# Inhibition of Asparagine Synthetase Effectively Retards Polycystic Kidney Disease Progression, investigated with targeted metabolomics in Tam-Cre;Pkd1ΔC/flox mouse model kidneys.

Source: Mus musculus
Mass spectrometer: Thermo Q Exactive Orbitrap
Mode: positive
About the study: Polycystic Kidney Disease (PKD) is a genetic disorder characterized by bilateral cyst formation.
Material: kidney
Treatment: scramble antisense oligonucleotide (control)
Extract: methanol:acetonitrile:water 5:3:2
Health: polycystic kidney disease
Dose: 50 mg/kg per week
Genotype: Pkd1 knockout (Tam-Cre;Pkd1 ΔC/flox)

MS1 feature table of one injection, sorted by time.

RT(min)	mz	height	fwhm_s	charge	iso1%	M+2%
2.32	405.239	6.9e4	4	-	-	-
2.32	108.056	6.8e4	4	-	-	-
2.32	176.093	6.7e4	3	-	-	-
2.32	86.097	6.1e4	13	-	-	-
2.32	88.112	6.1e4	8	-	-	-
2.32	473.327	1.4e6	1	2	51	-
2.32	722.469	1.0e6	2	1	40	-
2.32	475.805	9.1e5	1	2	52	-
2.32	928.621	1.8e5	1	1	55	-
2.32	426.343	1.6e5	2	-	-	-
2.32	464.814	1.2e5	1	-	-	-
2.32	809.445	1.2e5	1	-	-	-
2.32	102.092	1.1e5	17	-	-	-
2.32	278.610	8.0e4	2	-	-	-
2.32	226.217	5.9e4	2	-	-	-
2.33	678.443	1.5e6	2	1	34	7
2.33	453.792	1.4e6	1	2	40	-
2.33	884.594	7.6e5	1	1	51	-
2.33	451.314	6.4e5	1	2	52	-
2.33	804.490	5.4e5	1	1	50	-
2.33	660.490	3.5e5	2	1	42	-
2.33	727.424	3.4e5	2	1	45	-
2.33	456.269	3.0e5	1	-	-	-
2.33	209.154	2.6e5	1	-	-	-
2.33	889.550	2.3e5	1	-	-	-
2.33	99.014	1.4e5	2	-	-	-
2.33	548.275	1.3e5	3	-	-	-
2.33	442.801	1.2e5	1	-	-	-
2.33	665.445	1.1e5	2	-	-	-
2.33	70.491	9.9e4	1	-	-	-
2.33	524.275	9.1e4	2	-	-	-
2.33	618.419	7.9e4	3	-	-	-
2.33	114.066	6.4e4	13	-	-	-
2.33	639.372	7.9e5	2	1	35	-
2.33	683.398	5.9e5	2	1	40	-
2.33	845.524	5.8e5	1	1	38	-
2.33	760.463	4.7e5	2	1	54	-
2.33	616.463	4.2e5	2	1	34	-
2.33	290.610	2.3e5	2	2	28	-
2.33	431.778	1.7e5	1	-	-	-
